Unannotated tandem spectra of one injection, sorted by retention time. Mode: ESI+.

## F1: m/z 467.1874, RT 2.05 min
151.0450; 6 | 165.0453; 6 | 175.0817; 4 | 181.0521; 6 | 203.0407; 7 | 225.0732; 5 | 225.1125; 6 | 234.0853; 8 | 235.0616; 4 | 243.0409; 5 | 265.1260; 4 | 267.0904; 12 | 267.1459; 15 | 269.0415; 4 | 279.1064; 7 | 281.1343; 4 | 285.0556; 8 | 291.0931; 5 | 299.1575; 6 | 303.0948; 8 | 307.1369; 4 | 321.2075; 6 | 337.1042; 5 | 355.0283; 4 | 409.1182; 5 | 425.3708; 4 | 449.1562; 6 | 467.1880; 100.

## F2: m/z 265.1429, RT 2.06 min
93.0337; 37 | 97.0317; 62 | 105.0674; 48 | 123.0453; 33 | 132.0589; 30 | 135.0754; 100 | 137.0977; 51 | 147.0726; 43 | 159.1205; 47 | 161.0780; 32 | 161.1000; 32 | 165.0842; 56 | 165.1028; 32 | 169.0117; 58 | 173.0884; 34 | 175.0778; 82 | 175.1118; 66 | 187.1082; 78 | 189.1385; 53 | 201.1156; 40 | 203.0662; 31 | 219.0661; 43 | 219.1252; 44 | 229.1044; 76 | 231.1170; 36 | 247.1208; 44 | 247.2382; 33 | 248.1384; 31.

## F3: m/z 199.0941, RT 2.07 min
91.0575; 15 | 121.0592; 16 | 139.0474; 10 | 153.0930; 13 | 155.0768; 11 | 163.0762; 11 | 168.9995; 14 | 176.0101; 16 | 176.9851; 15 | 181.0498; 10 | 181.0763; 29 | 181.1621; 16 | 183.1032; 10 | 199.0922; 100.

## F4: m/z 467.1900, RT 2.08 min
152.9535; 13 | 161.9854; 12 | 170.0483; 12 | 203.0275; 14 | 219.0340; 13 | 229.0943; 18 | 233.0679; 13 | 248.0924; 13 | 253.0991; 12 | 255.1185; 16 | 259.0578; 11 | 261.0745; 13 | 265.0772; 11 | 267.0924; 19 | 267.1158; 10 | 288.0257; 12 | 288.0712; 12 | 295.1070; 13 | 297.0132; 11 | 304.1415; 15 | 305.1397; 13 | 348.1122; 16 | 356.1154; 10 | 363.0586; 11 | 423.8951; 11 | 433.1710; 11 | 449.1702; 17 | 467.1902; 100.

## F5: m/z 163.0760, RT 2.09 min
105.0327; 44 | 163.0768; 100.

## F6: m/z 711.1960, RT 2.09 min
139.0403; 26 | 163.0426; 50 | 243.0570; 27 | 247.0651; 100 | 248.0643; 25 | 261.0703; 29 | 271.0686; 41 | 275.0588; 61 | 283.0595; 36 | 287.0538; 60 | 289.0454; 48 | 289.0714; 60 | 290.0826; 27 | 291.0905; 74 | 301.0748; 42 | 339.9129; 26 | 365.1403; 54 | 366.1372; 71 | 409.0341; 37 | 409.0856; 47 | 421.1288; 41 | 423.1300; 42 | 427.0662; 28 | 427.1011; 44 | 579.1301; 76 | 579.1601; 64 | 580.1602; 62 | 711.1927; 53.

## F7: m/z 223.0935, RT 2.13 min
143.0636; 4 | 182.9734; 3 | 190.9238; 5 | 202.0596; 5 | 223.0914; 100.

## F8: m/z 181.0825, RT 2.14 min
76.0760; 6 | 97.0671; 16 | 98.9775; 13 | 105.0728; 15 | 125.0433; 18 | 125.0557; 16 | 137.0984; 13 | 151.0287; 10 | 159.9734; 13 | 163.0754; 18 | 165.0955; 4 | 181.0812; 100.

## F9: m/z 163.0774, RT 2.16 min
91.0567; 20 | 98.9650; 20 | 105.0208; 21 | 105.0364; 35 | 107.0688; 17 | 157.9902; 18 | 163.0735; 100.

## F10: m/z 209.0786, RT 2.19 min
90.0520; 7 | 128.9880; 9 | 149.0629; 11 | 163.0832; 12 | 191.0803; 4 | 197.0182; 4 | 209.0774; 100.

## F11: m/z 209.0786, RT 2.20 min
93.0261; 6 | 148.0438; 9 | 149.0369; 3 | 149.0559; 2 | 151.0742; 2 | 169.1440; 3 | 178.0506; 5 | 178.0707; 7 | 181.1332; 5 | 191.1176; 5 | 193.9936; 3 | 194.0505; 5 | 197.0591; 6 | 207.1368; 4 | 209.0772; 100.

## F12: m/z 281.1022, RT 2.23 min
99.0441; 21 | 100.0419; 19 | 153.1267; 42 | 161.0188; 21 | 169.0353; 25 | 170.9944; 20 | 174.0539; 26 | 178.0633; 21 | 185.0846; 37 | 186.0938; 30 | 187.0276; 25 | 191.0314; 20 | 191.0736; 24 | 219.1103; 28 | 219.1405; 20 | 233.0885; 28 | 238.0754; 27 | 246.1827; 20 | 247.0504; 23 | 251.0988; 20 | 255.0397; 26 | 259.0547; 22 | 263.0895; 60 | 265.1470; 24 | 265.2291; 20 | 273.0240; 23 | 277.0802; 21 | 281.1010; 100.

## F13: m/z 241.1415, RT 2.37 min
106.0408; 5 | 111.0546; 4 | 126.0532; 12 | 143.1102; 5 | 159.0812; 6 | 163.0735; 8 | 177.0670; 7 | 177.0916; 5 | 180.0298; 4 | 181.0490; 5 | 185.1307; 5 | 195.1402; 2 | 196.0082; 3 | 205.0797; 5 | 207.1042; 5 | 207.1402; 8 | 223.0522; 6 | 223.0864; 7 | 223.1315; 5 | 223.2114; 3 | 225.0405; 3 | 225.1019; 4 | 225.1483; 4 | 225.1771; 3 | 227.0968; 5 | 233.0622; 6 | 239.1244; 4 | 241.1420; 100.

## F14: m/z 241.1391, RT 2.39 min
94.0677; 6 | 95.0768; 6 | 101.0621; 5 | 106.0371; 3 | 108.9586; 6 | 109.1008; 8 | 119.0909; 8 | 123.0846; 4 | 126.0537; 4 | 131.0478; 8 | 141.1202; 4 | 143.0992; 4 | 153.0921; 4 | 155.0576; 7 | 163.1131; 4 | 181.0924; 10 | 183.0962; 5 | 191.0815; 7 | 200.9789; 5 | 207.0607; 5 | 207.0971; 5 | 207.1201; 4 | 215.0539; 6 | 223.0975; 11 | 223.1394; 5 | 224.0909; 4 | 225.1434; 5 | 241.1409; 100.

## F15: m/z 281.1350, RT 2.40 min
100.0492; 5 | 105.0347; 8 | 106.0312; 6 | 109.0822; 8 | 135.1087; 9 | 141.1589; 5 | 151.1075; 9 | 181.0913; 5 | 186.0941; 5 | 193.0450; 7 | 203.1002; 8 | 204.0515; 9 | 206.0344; 9 | 208.1331; 8 | 219.0925; 9 | 219.1416; 6 | 237.0641; 6 | 244.0367; 9 | 258.9966; 6 | 259.0270; 6 | 260.0784; 6 | 261.0704; 5 | 262.1035; 6 | 263.0931; 15 | 265.1378; 28 | 265.2372; 18 | 279.0867; 12 | 281.1356; 100.

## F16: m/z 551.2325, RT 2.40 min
167.0675; 5 | 170.0160; 4 | 179.0296; 4 | 181.0884; 5 | 183.0291; 7 | 209.0661; 6 | 223.0731; 5 | 235.0988; 8 | 241.0753; 5 | 251.0793; 4 | 251.1216; 11 | 281.1578; 4 | 283.1545; 9 | 293.1154; 4 | 293.1424; 8 | 295.1815; 5 | 337.0024; 5 | 337.0826; 15 | 337.1076; 18 | 337.8441; 5 | 338.1056; 10 | 339.1128; 9 | 365.0443; 10 | 365.1327; 100 | 366.1390; 39 | 367.1582; 6 | 409.1908; 5 | 516.0908; 6.

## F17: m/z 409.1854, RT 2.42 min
105.0389; 5 | 167.0637; 4 | 181.0482; 12 | 193.0840; 5 | 208.1283; 5 | 209.0484; 4 | 209.0781; 17 | 210.0576; 4 | 210.0900; 8 | 221.0478; 5 | 221.0667; 7 | 223.0924; 13 | 225.0474; 4 | 225.1065; 16 | 243.0551; 6 | 261.0647; 4 | 262.0602; 4 | 266.1249; 4 | 268.0843; 6 | 269.1015; 4 | 270.0543; 7 | 276.0768; 8 | 343.1902; 4 | 359.0771; 4 | 372.2099; 6 | 373.1286; 5 | 407.1818; 19 | 409.1870; 100.

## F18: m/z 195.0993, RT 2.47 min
105.0380; 11 | 135.9787; 15 | 137.0653; 10 | 149.0525; 6 | 150.0944; 12 | 151.0965; 9 | 155.1038; 8 | 159.1143; 3 | 162.0557; 11 | 179.0704; 10 | 193.1805; 7 | 195.0981; 100.

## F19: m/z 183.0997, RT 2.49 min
113.9558; 8 | 119.0882; 16 | 123.0716; 14 | 123.0877; 12 | 140.0325; 11 | 156.1126; 11 | 159.9780; 7 | 183.0989; 100.

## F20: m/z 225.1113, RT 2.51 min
105.0109; 28 | 105.0760; 43 | 107.0665; 57 | 111.0313; 47 | 123.0827; 52 | 125.0957; 44 | 141.1215; 9 | 143.1084; 50 | 149.0952; 77 | 154.9364; 40 | 161.1025; 39 | 161.9008; 16 | 165.0612; 29 | 166.0271; 59 | 174.0685; 40 | 179.1045; 39 | 181.0686; 11 | 183.0979; 44 | 183.9786; 28 | 191.0872; 39 | 205.0148; 74 | 207.1094; 34 | 207.1379; 100 | 208.1323; 45 | 209.1108; 83.

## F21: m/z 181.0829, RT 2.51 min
114.0332; 8 | 153.0933; 21 | 170.0168; 12 | 171.0506; 15 | 177.9879; 16 | 181.0801; 100.

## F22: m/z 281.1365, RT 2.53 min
93.0736; 9 | 117.0738; 4 | 139.0932; 3 | 153.0861; 4 | 155.0725; 3 | 173.0976; 3 | 180.0603; 4 | 182.9888; 3 | 183.0668; 3 | 185.1260; 3 | 189.0956; 4 | 207.0836; 4 | 213.1879; 4 | 215.0972; 3 | 219.0075; 4 | 223.0976; 5 | 225.1139; 4 | 234.1165; 4 | 237.0972; 4 | 238.1089; 3 | 245.0843; 4 | 263.0614; 6 | 265.0287; 3 | 265.1037; 5 | 265.1414; 11 | 279.0786; 3 | 279.1179; 6 | 281.1336; 100.

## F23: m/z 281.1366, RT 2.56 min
95.0809; 4 | 99.0460; 5 | 101.0429; 4 | 127.0799; 6 | 129.0622; 4 | 141.0983; 6 | 147.1152; 6 | 153.1266; 5 | 167.0194; 4 | 192.0956; 5 | 199.0979; 4 | 216.0724; 5 | 224.1494; 4 | 227.2112; 5 | 245.1854; 4 | 246.0146; 4 | 247.1375; 6 | 262.1507; 4 | 263.1316; 7 | 263.2372; 9 | 264.0538; 4 | 265.1339; 10 | 265.2478; 6 | 276.0467; 4 | 279.1039; 9 | 279.1406; 6 | 279.1671; 5 | 281.1363; 100.

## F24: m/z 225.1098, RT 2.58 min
95.0859; 12 | 97.0267; 14 | 99.0460; 11 | 109.0248; 12 | 119.0916; 9 | 138.0806; 9 | 143.1154; 15 | 153.0678; 8 | 161.1092; 8 | 164.0655; 6 | 164.0862; 11 | 164.1046; 6 | 167.0547; 8 | 173.1324; 6 | 179.1085; 5 | 180.1071; 7 | 181.0264; 8 | 181.0912; 7 | 182.9720; 7 | 189.0934; 23 | 198.1195; 8 | 205.0343; 7 | 207.0790; 13 | 207.1270; 5 | 208.1314; 8 | 209.1026; 6 | 209.1490; 9 | 225.1086; 100.

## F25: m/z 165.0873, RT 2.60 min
97.9965; 71 | 107.0822; 21 | 123.0262; 36 | 149.0088; 100 | 153.0536; 99.

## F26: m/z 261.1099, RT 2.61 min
94.0760; 11 | 111.0810; 6 | 133.1050; 9 | 139.0803; 9 | 143.1093; 6 | 161.1003; 5 | 166.0257; 7 | 166.0930; 6 | 184.0705; 6 | 207.1413; 7 | 209.0792; 17 | 209.1488; 5 | 225.1104; 7 | 225.1436; 7 | 237.0630; 4 | 247.1542; 3 | 254.9960; 3 | 255.0738; 12 | 259.1132; 4 | 261.1090; 100.

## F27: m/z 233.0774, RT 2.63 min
163.0814; 3 | 175.0840; 6 | 193.0869; 2 | 197.0174; 3 | 199.0475; 3 | 203.0628; 2 | 207.0524; 2 | 214.1151; 4 | 216.0945; 2 | 216.1165; 3 | 217.0207; 3 | 233.0750; 100.

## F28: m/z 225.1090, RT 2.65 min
95.0874; 46 | 96.0499; 33 | 99.0453; 100 | 100.0494; 46 | 119.0940; 34 | 121.0286; 37 | 121.0595; 53 | 127.1057; 42 | 131.0059; 41 | 135.0865; 36 | 149.0574; 40 | 149.0950; 42 | 166.0794; 21 | 167.1036; 26 | 173.1350; 33 | 179.0051; 47 | 181.0820; 44 | 185.0222; 38 | 189.0423; 27 | 189.0903; 33 | 196.1339; 33 | 198.1176; 18 | 207.0833; 21 | 207.1365; 56 | 209.0804; 18 | 209.1456; 35 | 209.1675; 44 | 215.0737; 19.

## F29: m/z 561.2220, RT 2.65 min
113.0701; 22 | 164.0752; 18 | 167.0623; 20 | 190.0963; 17 | 228.9753; 23 | 235.1020; 15 | 249.0558; 21 | 249.0767; 24 | 249.1289; 16 | 257.0172; 19 | 259.1513; 19 | 267.1201; 25 | 281.2461; 16 | 283.1562; 17 | 305.1360; 17 | 319.0983; 17 | 323.1537; 43 | 325.1674; 21 | 337.0986; 100 | 343.0356; 24 | 357.1318; 20 | 365.1170; 26 | 379.1346; 23 | 385.1666; 32 | 387.1289; 94 | 388.1420; 38 | 389.1606; 28 | 559.1993; 26.

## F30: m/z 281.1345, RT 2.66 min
115.0719; 9 | 123.0471; 10 | 141.1213; 7 | 141.8648; 9 | 159.1073; 9 | 164.0756; 7 | 177.0471; 13 | 177.1588; 10 | 182.9791; 14 | 191.1113; 8 | 193.0422; 9 | 199.1680; 9 | 207.1261; 9 | 209.0860; 8 | 214.9940; 7 | 221.1203; 9 | 223.0343; 7 | 223.0920; 12 | 233.1315; 8 | 235.0702; 10 | 247.0857; 8 | 258.0620; 9 | 262.1671; 8 | 265.0997; 14 | 265.1491; 28 | 265.2449; 9 | 279.1244; 10 | 281.1349; 100.

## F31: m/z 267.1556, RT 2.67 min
86.0619; 1 | 93.0693; 1 | 105.0487; 1 | 121.1014; 1 | 125.0571; 1 | 155.0889; 1 | 159.0843; 2 | 168.0811; 1 | 175.1033; 1 | 176.0484; 1 | 179.0748; 1 | 187.0763; 1 | 189.0949; 3 | 205.0856; 1 | 207.0809; 1 | 219.1127; 1 | 221.0557; 1 | 231.0977; 1 | 237.1121; 1 | 243.8926; 1 | 249.0602; 2 | 249.1107; 22 | 249.1622; 2 | 250.1167; 6 | 251.0835; 1 | 251.1382; 1 | 265.1403; 1 | 267.1547; 100.

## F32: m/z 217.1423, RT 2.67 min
79.0486; 13 | 95.9877; 15 | 105.0338; 23 | 106.0359; 8 | 106.0761; 6 | 107.0888; 32 | 125.0259; 13 | 125.0971; 25 | 142.9995; 10 | 163.1469; 11 | 178.9978; 12 | 181.0690; 10 | 181.1265; 13 | 199.0729; 15 | 201.1077; 12 | 217.1401; 100.

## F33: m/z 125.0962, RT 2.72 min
97.0773; 12 | 97.0995; 25 | 107.0833; 7 | 125.0931; 100.

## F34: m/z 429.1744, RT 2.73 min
133.0502; 16 | 157.0601; 7 | 163.0924; 8 | 173.0190; 7 | 173.0761; 7 | 173.0947; 15 | 175.0782; 10 | 181.0801; 8 | 189.0882; 13 | 201.0935; 7 | 205.0905; 8 | 213.0387; 7 | 219.0814; 7 | 219.1072; 7 | 220.0938; 7 | 221.1185; 15 | 231.1211; 7 | 233.0885; 20 | 233.1207; 35 | 234.1219; 16 | 239.0825; 8 | 249.1112; 12 | 251.1287; 100 | 252.1211; 14 | 285.0993; 7 | 295.0855; 7 | 386.1876; 6 | 427.1906; 9.

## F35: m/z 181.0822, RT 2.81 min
131.9713; 83 | 138.1071; 53 | 151.1069; 26 | 157.9749; 53 | 159.9751; 100 | 164.0726; 52 | 171.0653; 34 | 175.8221; 63 | 177.9776; 32.

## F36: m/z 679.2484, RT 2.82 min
151.0426; 3 | 181.0467; 3 | 223.0757; 3 | 312.0398; 3 | 328.1761; 3 | 336.1512; 3 | 337.0553; 8 | 337.1005; 65 | 338.0525; 3 | 338.1111; 14 | 339.0519; 3 | 339.1507; 3 | 341.2095; 3 | 351.1723; 4 | 363.1693; 3 | 365.0231; 3 | 365.0767; 8 | 365.1379; 100 | 366.0884; 5 | 366.1443; 24 | 367.0587; 3 | 367.1432; 4 | 367.1989; 4 | 373.0499; 3 | 402.0193; 3 | 406.1141; 3 | 409.1489; 3 | 487.1121; 3.

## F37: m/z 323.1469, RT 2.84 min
125.0939; 34 | 147.0417; 44 | 167.0698; 100 | 174.0957; 33 | 181.0467; 56 | 183.0541; 46 | 199.0526; 36 | 203.0447; 37 | 215.1300; 42 | 223.1145; 35 | 224.1325; 41 | 227.1673; 40 | 243.1698; 41 | 252.0796; 31 | 254.0675; 34 | 255.0394; 65 | 261.1433; 33 | 265.1444; 37 | 265.2402; 41 | 269.0037; 40 | 279.1423; 44 | 298.1289; 43 | 305.0977; 34 | 305.1220; 39 | 307.1577; 70 | 311.0087; 41 | 319.0312; 36 | 321.1343; 34.

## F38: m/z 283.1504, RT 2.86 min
101.0612; 9 | 109.0689; 8 | 109.1008; 9 | 117.0854; 8 | 123.0430; 27 | 135.1221; 7 | 149.1231; 7 | 151.1015; 7 | 157.0913; 9 | 167.0738; 15 | 171.0122; 7 | 172.0697; 7 | 181.0207; 14 | 181.0522; 46 | 182.0511; 11 | 187.0988; 7 | 199.0873; 8 | 213.1430; 7 | 219.0183; 20 | 225.1052; 17 | 227.1082; 8 | 230.0059; 8 | 247.1328; 11 | 249.1329; 7 | 256.0934; 7 | 265.1344; 25 | 281.1302; 13 | 283.1464; 100.

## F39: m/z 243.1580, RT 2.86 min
83.0774; 16 | 100.0456; 17 | 107.0876; 19 | 119.0869; 18 | 125.0744; 29 | 125.0996; 32 | 126.1001; 19 | 139.1158; 19 | 141.0758; 17 | 143.1054; 100 | 147.1052; 23 | 149.0968; 23 | 161.0893; 20 | 168.1036; 24 | 179.0984; 23 | 181.0540; 19 | 183.0389; 19 | 183.0988; 33 | 196.9964; 19 | 207.1024; 26 | 207.1387; 40 | 209.1199; 17 | 209.1517; 18 | 216.1328; 20 | 225.0997; 30 | 225.1586; 22 | 227.1104; 30 | 227.1626; 24.

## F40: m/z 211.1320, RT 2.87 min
85.0988; 20 | 105.0358; 19 | 106.0128; 21 | 119.0810; 20 | 125.9762; 9 | 127.0560; 25 | 148.9093; 22 | 149.0572; 100 | 150.0722; 29 | 151.0475; 22 | 154.2007; 6 | 164.1082; 22 | 175.0891; 11 | 179.0509; 13 | 181.0258; 11 | 182.1226; 26 | 183.1381; 23 | 193.1300; 43 | 194.0921; 29 | 211.1282; 100.

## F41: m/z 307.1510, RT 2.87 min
143.1081; 82 | 169.0863; 62 | 170.0453; 51 | 171.1126; 57 | 178.1241; 48 | 181.0441; 68 | 185.0557; 54 | 205.0740; 54 | 207.1140; 58 | 215.0091; 56 | 222.0495; 61 | 225.1218; 33 | 250.0921; 47 | 257.1026; 45 | 258.8677; 59 | 265.1259; 44 | 271.1242; 73 | 273.1528; 74 | 275.0332; 32 | 283.0269; 54 | 283.0736; 38 | 289.1306; 100 | 290.0851; 54 | 291.1149; 31 | 291.1881; 54 | 302.0551; 47 | 305.0756; 90 | 305.1311; 65.

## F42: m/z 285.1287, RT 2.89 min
89.0099; 4 | 95.0807; 5 | 101.0597; 4 | 121.0933; 3 | 123.0377; 3 | 135.0788; 4 | 152.0226; 3 | 153.0972; 4 | 165.0084; 4 | 167.1402; 5 | 183.1046; 3 | 189.0788; 4 | 190.1236; 3 | 191.0717; 4 | 202.0623; 3 | 205.1225; 3 | 210.1261; 4 | 217.0754; 3 | 249.1468; 6 | 265.1444; 4 | 266.1267; 4 | 266.2558; 6 | 267.1550; 9 | 269.1421; 4 | 277.0231; 4 | 283.1139; 6 | 283.1550; 16 | 285.1309; 100.

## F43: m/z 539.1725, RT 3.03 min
109.0250; 4 | 110.0889; 4 | 163.0755; 5 | 167.0720; 5 | 181.0476; 19 | 182.0515; 6 | 223.1294; 4 | 233.0685; 6 | 239.1424; 4 | 267.0854; 4 | 267.1515; 7 | 285.1369; 4 | 293.1323; 4 | 297.9932; 4 | 305.1403; 6 | 325.0901; 8 | 329.0435; 6 | 329.0784; 18 | 330.0630; 4 | 337.0739; 6 | 337.1042; 5 | 338.1111; 7 | 365.1237; 4 | 377.1598; 4 | 405.1811; 4 | 477.1783; 9 | 478.1836; 7 | 539.1752; 100.

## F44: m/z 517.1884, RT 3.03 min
113.0629; 3 | 127.0500; 4 | 163.0551; 5 | 167.0371; 5 | 182.0889; 4 | 211.0021; 5 | 211.0974; 100 | 212.1010; 14 | 217.0918; 5 | 223.0400; 3 | 229.0713; 9 | 233.0747; 3 | 238.1414; 3 | 267.1476; 3 | 268.1657; 3 | 271.0182; 4 | 285.1285; 7 | 289.0967; 4 | 291.1054; 5 | 305.1405; 7 | 307.1104; 3 | 307.1440; 15 | 337.0771; 3 | 390.2656; 3 | 482.0808; 3 | 487.2052; 3 | 514.2917; 3 | 515.2471; 7.

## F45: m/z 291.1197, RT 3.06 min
97.0544; 2 | 104.9900; 1 | 109.0674; 5 | 121.1000; 2 | 123.0748; 3 | 160.9795; 4 | 175.1515; 3 | 177.0505; 2 | 185.0954; 2 | 188.1051; 2 | 189.1053; 3 | 191.1546; 3 | 215.0696; 2 | 225.1460; 3 | 231.0691; 2 | 233.1219; 3 | 239.9649; 2 | 244.0985; 1 | 245.1198; 1 | 264.0923; 2 | 271.1732; 1 | 272.1491; 2 | 273.1370; 2 | 273.1805; 2 | 283.0269; 3 | 285.0634; 2 | 289.1164; 5 | 291.1225; 100.

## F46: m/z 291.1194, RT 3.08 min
104.0686; 4 | 133.0928; 3 | 137.0544; 4 | 139.0884; 4 | 141.0953; 3 | 158.0181; 3 | 160.9927; 4 | 161.0632; 4 | 171.0423; 3 | 175.1005; 4 | 181.0681; 4 | 189.1082; 4 | 191.0808; 5 | 195.0774; 5 | 197.0139; 4 | 205.0319; 3 | 207.0738; 3 | 218.1298; 3 | 235.1232; 4 | 245.0625; 4 | 247.0686; 5 | 247.1703; 6 | 249.1399; 3 | 255.1208; 2 | 271.1591; 3 | 289.0414; 4 | 289.1227; 7 | 291.1181; 100.

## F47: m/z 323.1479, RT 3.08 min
97.0511; 8 | 101.0594; 12 | 105.0701; 11 | 113.0605; 7 | 119.0821; 8 | 123.0467; 13 | 125.0593; 8 | 159.0971; 7 | 167.0531; 8 | 181.1153; 8 | 183.0960; 8 | 188.1454; 7 | 190.1205; 12 | 206.1105; 12 | 231.1191; 8 | 261.0307; 8 | 267.1884; 8 | 277.1067; 8 | 284.0302; 9 | 288.1811; 9 | 289.1400; 10 | 307.1726; 11 | 307.1997; 9 | 321.0417; 8 | 321.0844; 11 | 321.1183; 18 | 321.1681; 23 | 323.1460; 100.

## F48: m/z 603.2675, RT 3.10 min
209.0464; 4 | 227.0585; 17 | 228.0632; 2 | 245.0677; 19 | 246.0685; 2 | 263.0789; 28 | 264.0823; 3 | 281.0907; 1 | 415.1619; 100 | 416.1654; 20 | 417.1672; 3 | 433.1754; 5.

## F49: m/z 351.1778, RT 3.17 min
123.0449; 7 | 133.1061; 6 | 151.1146; 6 | 153.0630; 6 | 161.1346; 6 | 175.0830; 9 | 179.0896; 6 | 195.0573; 7 | 203.0719; 6 | 217.1219; 6 | 257.0446; 6 | 269.1339; 6 | 272.0274; 6 | 281.1776; 7 | 306.1324; 7 | 307.1273; 6 | 314.1634; 9 | 315.1956; 10 | 332.1752; 6 | 333.1785; 6 | 333.2073; 16 | 333.2898; 8 | 334.1754; 6 | 335.1686; 6 | 343.1698; 8 | 349.0960; 15 | 349.1611; 31 | 351.1778; 100.

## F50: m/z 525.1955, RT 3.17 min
181.0483; 86 | 184.0770; 23 | 187.0476; 26 | 199.0533; 42 | 200.0565; 41 | 222.1212; 26 | 233.1655; 23 | 262.1097; 27 | 263.1309; 25 | 265.1101; 22 | 265.1485; 53 | 267.1506; 51 | 281.1093; 38 | 283.1542; 100 | 287.1203; 26 | 289.1424; 27 | 307.1568; 27 | 323.1200; 39 | 325.0402; 25 | 327.1404; 22 | 328.1448; 23 | 337.1065; 89 | 343.1604; 23 | 365.1412; 26 | 379.1486; 23 | 480.4859; 24 | 522.2369; 23 | 523.2385; 41.

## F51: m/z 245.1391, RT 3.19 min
81.0312; 4 | 81.0683; 3 | 89.0295; 4 | 97.0651; 4 | 111.1190; 4 | 113.0625; 4 | 119.0870; 5 | 120.0793; 3 | 121.1008; 8 | 125.0561; 5 | 127.0411; 3 | 129.0619; 4 | 135.1204; 4 | 139.1139; 6 | 141.0726; 4 | 150.1313; 5 | 163.1137; 10 | 167.1002; 3 | 169.1279; 4 | 173.1192; 4 | 184.1449; 4 | 185.1132; 8 | 189.1119; 4 | 198.1872; 5 | 209.1015; 9 | 227.1316; 23 | 237.1123; 4 | 245.1416; 100.

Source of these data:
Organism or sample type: Homo sapiens
MS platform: maXis
Preparation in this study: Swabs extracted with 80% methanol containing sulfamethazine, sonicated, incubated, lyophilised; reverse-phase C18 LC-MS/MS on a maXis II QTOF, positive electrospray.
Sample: material: skin swab; extract: 80% methanol; treatment: decomposition of donor body outdoors; method: reverse phase C18, positive ESI, maXis II; clinical group: deceased
Dataset: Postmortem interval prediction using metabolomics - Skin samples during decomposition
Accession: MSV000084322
